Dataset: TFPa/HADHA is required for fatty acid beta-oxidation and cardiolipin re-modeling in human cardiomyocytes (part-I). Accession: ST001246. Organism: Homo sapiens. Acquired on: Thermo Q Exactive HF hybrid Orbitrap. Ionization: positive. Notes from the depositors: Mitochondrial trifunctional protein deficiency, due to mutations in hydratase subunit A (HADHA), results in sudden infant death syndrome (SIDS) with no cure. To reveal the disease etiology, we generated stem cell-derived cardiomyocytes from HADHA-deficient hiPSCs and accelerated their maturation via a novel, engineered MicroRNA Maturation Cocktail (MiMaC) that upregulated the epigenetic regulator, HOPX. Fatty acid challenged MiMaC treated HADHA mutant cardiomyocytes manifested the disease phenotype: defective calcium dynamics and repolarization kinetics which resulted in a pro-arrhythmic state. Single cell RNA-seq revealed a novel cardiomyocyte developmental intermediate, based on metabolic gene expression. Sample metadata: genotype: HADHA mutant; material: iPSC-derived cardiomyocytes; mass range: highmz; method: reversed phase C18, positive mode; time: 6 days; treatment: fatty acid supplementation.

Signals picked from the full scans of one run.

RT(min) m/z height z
5.72 1445.0797 8.3e4 -
5.72 1575.6181 7.9e4 -
5.72 1574.6424 7.7e4 -
5.72 1958.4216 6.7e4 -
5.72 1883.8706 6.6e4 -
5.72 1562.6477 6.6e4 -
5.72 1879.3807 6.6e4 -
5.72 1542.6013 5.7e4 -
5.73 1937.9016 9.4e4 1
5.73 1935.3912 9.0e4 1
5.73 1948.8962 8.9e4 2
5.73 1883.3807 8.2e4 -
5.73 1886.8798 8.1e4 -
5.73 1587.6414 7.3e4 -
5.74 1989.3640 3.9e5 1
5.74 1963.3448 1.2e5 1
5.74 1951.4046 1.1e5 1
5.74 1601.2193 1.0e5 -
5.74 1952.8965 1.0e5 1
5.74 1921.8906 8.8e4 -
5.74 1551.6169 8.7e4 1
5.74 1519.6133 8.2e4 1
5.74 1700.2591 4.8e4 1
5.74 1263.0732 4.4e4 -
5.74 1945.9028 1.2e5 -
5.74 1556.6207 8.7e4 -
5.74 1947.4017 8.2e4 -
5.75 1654.1971 4.0e5 1
5.75 1611.1406 3.4e5 -
5.75 1918.3948 1.1e5 -
5.75 1677.1768 1.1e5 -
5.75 1928.8939 1.1e5 1
5.75 1934.9040 9.5e4 -
5.75 1962.4262 8.9e4 -
5.75 1930.4007 8.6e4 -
5.75 1968.3996 8.3e4 -
5.75 1991.9056 8.2e4 -
5.75 1533.6139 8.2e4 -
5.75 1959.3930 8.2e4 -
5.75 1963.9053 8.1e4 -
5.75 1558.5954 7.7e4 -
5.75 1659.1511 7.6e4 -
5.75 1973.3957 6.3e4 -
5.76 1501.0746 3.2e5 -
5.76 1508.1914 2.5e5 1
5.76 1554.1103 2.1e5 1
5.76 1632.1272 2.0e5 1
5.76 1706.1563 1.7e5 1
5.76 1615.1860 1.5e5 -
5.76 1954.3967 1.3e5 -
5.76 1608.1231 1.2e5 1
5.76 1943.9027 1.2e5 -
5.76 1636.1437 1.1e5 1
5.76 1945.4026 1.1e5 -
5.76 1976.3871 1.0e5 -
5.76 1993.3855 1.0e5 1
5.76 1475.0629 9.9e4 -
5.76 1958.9040 9.5e4 -
5.76 1641.1127 9.5e4 -
5.76 1956.3940 9.5e4 -
5.76 1941.3956 9.4e4 2
5.76 1970.9067 9.2e4 1
5.76 1987.9074 9.2e4 -
5.76 1937.3897 8.8e4 -
5.76 1729.1366 7.9e4 -
5.76 1948.3808 7.8e4 -
5.76 1577.6106 7.1e4 -
5.76 1984.9171 6.9e4 -
5.76 1997.3919 6.9e4 -
5.76 1973.8952 6.8e4 -
5.76 1590.6084 6.3e4 -
5.76 1601.6304 6.0e4 -
5.77 1569.6086 8.2e4 -
5.77 1988.3974 7.3e4 -
5.77 1980.8958 7.2e4 1
5.77 1985.4005 7.0e4 -
5.77 1566.6115 7.0e4 1
5.77 1965.8884 6.7e4 1
5.77 1951.3918 6.5e4 -
5.77 1994.9077 5.8e4 -
5.77 1612.6331 5.8e4 -
5.78 1977.9009 5.2e4 2
5.78 1614.6177 4.4e4 -
5.78 1402.0630 9.1e4 -
5.78 1658.1438 7.0e4 -
5.78 1571.6079 6.7e4 1
5.78 1592.6199 5.1e4 1
5.79 1610.2473 4.3e5 1
5.79 1676.2611 3.2e5 1
5.79 1552.0913 2.9e5 1
5.79 1422.1264 2.7e5 1
5.79 1616.2070 2.6e5 1
5.79 1557.1384 2.2e5 -
5.79 1488.1377 2.1e5 1
5.79 1642.1316 2.0e5 1
5.79 1535.1205 1.9e5 -
5.79 1638.0949 1.5e5 1
5.79 1578.1195 9.9e4 -
5.79 1680.2147 8.8e4 1
5.79 1969.3950 7.9e4 1
5.79 1981.3927 7.9e4 -
5.79 1967.9057 7.4e4 1
5.79 1584.6168 7.3e4 1
5.79 1961.3993 7.3e4 -
5.79 1979.9037 7.2e4 2
5.79 1989.9126 6.9e4 -
5.79 1959.8903 6.8e4 1
5.79 1957.3981 6.3e4 -
5.79 1604.1622 6.1e4 -
5.79 1986.3989 5.8e4 1
5.79 1992.9088 5.5e4 1
5.79 1997.9172 5.4e4 -
5.79 1728.1354 5.3e4 -
5.79 1595.6064 5.0e4 1
5.79 1998.3888 4.9e4 -
5.79 1603.6184 4.9e4 1
5.79 1420.0775 4.6e4 -
5.79 1623.6121 4.6e4 -
5.79 1583.6124 4.3e4 -
5.80 1634.2444 3.5e5 1
5.80 1635.1418 1.3e5 -
5.80 1383.8491 1.2e5 1
5.80 1352.0462 9.5e4 1
5.80 1555.1098 8.7e4 -
5.80 1638.2124 8.0e4 -
5.80 1540.0754 7.6e4 1
5.80 1965.3947 7.3e4 1
5.80 1664.1123 7.2e4 -
5.80 1574.0836 7.0e4 -
5.80 1580.6209 7.0e4 1
5.80 1445.1074 6.7e4 -
5.80 1952.3855 6.6e4 -
5.80 1948.4039 6.3e4 -
5.80 1576.0796 6.0e4 1
5.80 1307.8139 5.6e4 1
5.80 1976.8938 5.6e4 2
5.80 1996.3996 5.1e4 -
5.80 1703.2029 5.1e4 -
5.80 1581.1057 4.8e4 -
5.80 1974.8905 4.7e4 -
5.80 1627.1285 4.5e4 1
5.81 1574.1927 2.5e5 1
5.81 1568.2295 2.4e5 1
5.81 1451.0618 1.9e5 -
5.81 1333.8322 5.2e4 -
5.81 1660.0732 4.7e4 -
5.81 1534.6065 3.8e4 -
5.81 1983.3972 3.7e4 -
5.82 1320.1166 2.2e5 1
5.82 1412.1426 1.9e5 1
5.82 1386.1265 1.1e5 -
5.82 1558.1162 8.7e4 -
5.82 1304.0858 7.2e4 1
5.82 1605.1384 6.9e4 -
5.82 1938.8827 4.7e4 -
5.82 1421.0814 4.5e4 -
5.82 1473.0443 4.2e4 -
5.82 1560.5988 3.6e4 -
5.82 1656.1179 3.3e4 -
5.82 1326.0679 8.6e4 1
5.82 1944.3669 5.0e4 1
5.83 1346.1310 2.4e5 1
5.83 1370.1323 2.0e5 1
5.83 1370.9583 1.5e5 1
5.83 1344.1160 9.5e4 1
5.83 1417.0096 7.9e4 1
5.83 1334.0947 7.7e4 1
5.83 1413.0014 6.7e4 -
5.83 1338.9748 5.4e4 -
5.83 1584.1289 5.1e4 -
5.83 1467.0851 5.1e4 -
5.83 1955.8755 4.9e4 -
5.83 1250.0390 4.8e4 -
5.83 1520.5940 4.4e4 -
5.83 1557.0963 4.3e4 -
5.83 1974.3659 3.9e4 -
5.84 1326.9048 1.6e5 1
5.84 1347.8812 7.6e4 1
5.84 1941.3676 4.2e4 -
5.84 1949.8772 3.7e4 -
5.84 1499.0640 1.0e5 1
5.84 1522.6015 4.6e4 -
5.84 1566.0937 2.8e5 1
5.84 1325.9023 1.6e5 -
5.84 1400.0480 1.3e5 1
5.84 1588.0753 1.0e5 1
5.84 1585.1261 5.3e4 -
5.84 1490.0477 4.9e4 1
5.85 1448.1406 4.2e5 1
5.85 1446.0918 3.6e5 1
5.85 1448.0443 3.3e5 1
5.85 1276.0533 2.9e5 1
5.85 1476.1618 2.7e5 -
5.85 1345.8332 2.6e5 1
5.85 1254.0711 1.7e5 1
5.85 1470.1217 1.6e5 1
5.85 1516.0702 1.5e5 1
5.85 1386.9733 1.3e5 1
5.85 1468.0791 1.2e5 1
5.85 1858.3586 1.0e5 1
5.85 1387.1284 1.0e5 -
5.85 1823.3446 8.8e4 2
5.85 1891.8637 8.2e4 -
5.85 1470.0195 7.5e4 1
5.85 1443.0212 6.0e4 -
5.85 1856.3658 5.9e4 -
5.85 1496.5813 5.8e4 1
5.85 1902.3536 5.4e4 1
5.85 1926.8722 5.2e4 -
5.85 1928.3757 5.1e4 -
5.85 1914.3640 4.8e4 -
5.85 1518.5928 3.9e4 -
5.86 1858.8659 1.1e5 1
5.86 1868.8599 8.9e4 1
5.86 1813.8424 7.8e4 -
5.86 1845.3609 7.5e4 1
5.86 1833.3424 7.4e4 2
5.86 1460.0703 5.3e4 -
5.86 1472.5774 5.2e4 1
5.87 1791.3460 9.5e4 2
5.87 1813.3454 8.9e4 -
5.87 1881.3661 8.4e4 -
5.87 1844.8575 8.4e4 1
5.87 1801.8442 7.6e4 2
5.87 1811.8441 7.6e4 2
5.87 1800.3391 7.6e4 -
5.87 1532.5929 6.1e4 -
5.87 1319.8181 4.9e4 -
5.87 1604.1641 1.2e5 1
5.87 1451.5746 1.2e5 1
5.87 1870.3688 1.2e5 1
5.87 1848.3560 9.8e4 1
5.87 1485.5813 8.9e4 1
5.87 1894.3751 8.5e4 -
5.87 1521.6013 5.7e4 -
5.87 1440.5797 5.5e4 2
5.88 1476.5753 1.8e5 1
5.88 1849.8585 1.3e5 2
5.88 1861.3641 1.1e5 2
5.88 1815.8481 1.0e5 2
5.88 1817.8572 1.0e5 -
5.88 1884.8719 9.8e4 1
5.88 1510.5923 6.6e4 1
5.89 1529.2001 4.1e5 -
5.89 1558.2261 2.4e5 1
5.89 1552.1871 2.2e5 -
5.89 1442.0981 2.2e5 1
5.89 1453.0774 1.9e5 -
5.89 1454.3104 1.9e5 -
5.89 1415.0037 1.8e5 1
5.89 1840.8666 1.8e5 2
5.89 1875.3761 1.7e5 2
5.89 1886.3698 1.4e5 1
5.89 1470.1057 1.4e5 -
5.89 1453.8813 1.4e5 -
5.89 1501.5880 1.3e5 1
5.89 1829.3661 1.1e5 2
5.89 1465.5868 9.5e4 2
5.89 1381.0803 8.0e4 -
5.89 1499.5890 8.0e4 -
5.89 1469.1118 7.0e4 -
5.89 1934.3916 5.9e4 -
5.90 1485.1022 3.8e5 -
5.90 1535.1797 2.9e5 -
5.90 1618.2128 2.3e5 -
5.90 1518.2666 2.0e5 1
5.90 1890.8829 1.9e5 -
5.90 1893.3884 1.8e5 -
5.90 1881.3930 1.7e5 1
5.90 1894.8906 1.7e5 -
5.90 1875.3659 1.7e5 2
5.90 1330.8624 1.6e5 -
5.90 1881.8906 1.6e5 1
5.90 1907.3924 1.5e5 -
5.90 1676.2584 1.4e5 1
5.90 1323.8495 1.2e5 1
5.90 1579.1839 1.0e5 1
5.90 1909.3905 1.0e5 -
5.90 1537.6076 3.5e4 -
5.91 1351.8417 1.0e5 -
5.91 1920.3941 1.0e5 -
5.91 1530.6353 8.4e4 -
5.91 1535.6072 3.5e4 -
5.91 1878.8697 1.7e5 2
5.91 1491.5983 6.9e4 -
5.92 1891.3767 3.1e5 1
5.92 1891.8789 3.0e5 1
5.92 1616.2051 2.9e5 1
5.92 1902.8788 2.0e5 1
5.92 1329.8638 1.5e5 -
5.92 1903.3850 1.5e5 2
5.92 1890.3753 1.4e5 -
5.92 1526.5921 9.7e4 1
5.92 1935.4012 5.8e4 -
5.92 1545.2853 5.1e4 -
5.93 1529.0952 3.3e5 -
5.93 1519.1295 2.8e5 -
5.93 1905.3914 1.8e5 1
5.93 1540.6056 1.7e5 -
5.93 1894.4045 1.4e5 1
5.93 1912.3796 1.4e5 -
5.93 1531.6142 1.2e5 -
5.93 1514.5849 1.2e5 1
5.93 1883.3944 1.0e5 1
5.93 1331.8638 6.5e4 -
5.94 1916.4130 1.6e5 1
5.95 1553.1083 4.5e5 1
5.95 1900.8891 1.9e5 1
5.95 1904.8951 1.9e5 -
5.95 1913.8947 1.8e5 -
5.95 1928.9090 1.8e5 -
5.95 1900.3917 1.8e5 -
5.95 1895.8903 1.8e5 1
5.95 1915.4043 1.7e5 2
5.95 1916.8906 1.3e5 2
5.95 1621.1600 1.3e5 -
5.95 1556.6261 1.1e5 1
5.95 1352.8438 8.8e4 -
5.95 1940.8983 7.4e4 -
5.96 1908.8991 2.3e5 1
5.96 1521.1140 2.3e5 -
5.96 1628.2453 2.1e5 -
5.96 1918.9047 2.1e5 -
5.96 1927.4125 2.1e5 1
5.96 1919.4182 2.0e5 2
5.96 1925.9267 1.8e5 1
5.96 1545.6306 1.8e5 -
5.96 1903.4207 1.7e5 -
5.96 1923.9177 1.7e5 -
5.96 1923.4194 1.6e5 1
5.96 1943.4281 1.6e5 -
5.96 1906.8979 1.4e5 -
5.96 1883.8825 1.3e5 1
5.96 1532.6293 1.3e5 1
5.96 1519.6069 1.2e5 1
5.96 1529.6235 1.2e5 -
5.96 1508.6213 7.6e4 -
5.96 1517.6123 6.7e4 -
5.97 1547.1464 3.5e5 -
5.97 1488.1191 2.4e5 -
5.97 1554.6377 2.0e5 2
5.97 1948.9448 2.0e5 -
5.97 1935.4231 2.0e5 1
5.97 1934.9310 1.9e5 1
5.97 1938.9295 1.8e5 -
5.97 1951.4240 1.8e5 -
5.97 1501.1411 1.8e5 -
5.97 1562.6605 1.8e5 1
5.97 1930.9271 1.8e5 1
5.97 1948.4388 1.8e5 -
5.97 1946.9248 1.6e5 -
5.97 1941.9314 1.6e5 1
5.97 1536.6359 1.6e5 1
5.97 1559.6578 1.5e5 -
5.97 1945.4286 1.5e5 -
5.97 1550.4401 1.3e5 1
5.97 1958.9284 1.3e5 -
5.97 1541.6189 1.2e5 -
5.97 1542.6467 1.2e5 -
5.97 1524.6322 1.2e5 -
5.97 1487.1060 1.0e5 -
5.97 1521.8950 5.9e4 1
5.97 1939.4382 1.7e5 1
5.97 1961.4446 1.3e5 -
5.97 1547.6442 1.2e5 1
5.99 1494.1745 3.0e5 -
5.99 1574.7058 2.5e5 1
5.99 1555.6685 2.3e5 1
5.99 1561.1336 2.3e5 -
5.99 1573.6727 2.2e5 -
5.99 1960.9746 2.1e5 -
5.99 1953.4602 1.9e5 -
5.99 1969.9506 1.9e5 -
5.99 1970.9848 1.8e5 -
5.99 1535.2159 1.8e5 -
5.99 1949.4735 1.8e5 1
5.99 1950.9612 1.7e5 -
5.99 1983.4776 1.7e5 -
5.99 1944.9502 1.7e5 -
5.99 1947.4528 1.6e5 -
5.99 1937.9562 1.6e5 -
5.99 1550.6475 1.5e5 1
5.99 1566.6677 1.5e5 1
5.99 1943.4597 1.5e5 1
5.99 1618.1645 1.5e5 -
5.99 1964.4584 1.5e5 -
5.99 1522.1972 1.5e5 -
5.99 1942.9546 1.4e5 -
5.99 1921.4531 1.0e5 -
6.00 1621.2609 4.3e5 1
6.00 1585.7004 4.1e5 1
6.00 1575.1836 3.3e5 -
6.00 1579.6761 2.7e5 -
6.00 1577.6771 1.7e5 -
6.00 1657.1679 1.6e5 -
6.00 1959.4729 1.6e5 -
6.00 1595.2364 1.6e5 1
6.00 1652.1593 1.5e5 -
6.00 1203.4231 1.5e5 -
6.00 1203.9248 1.0e5 -
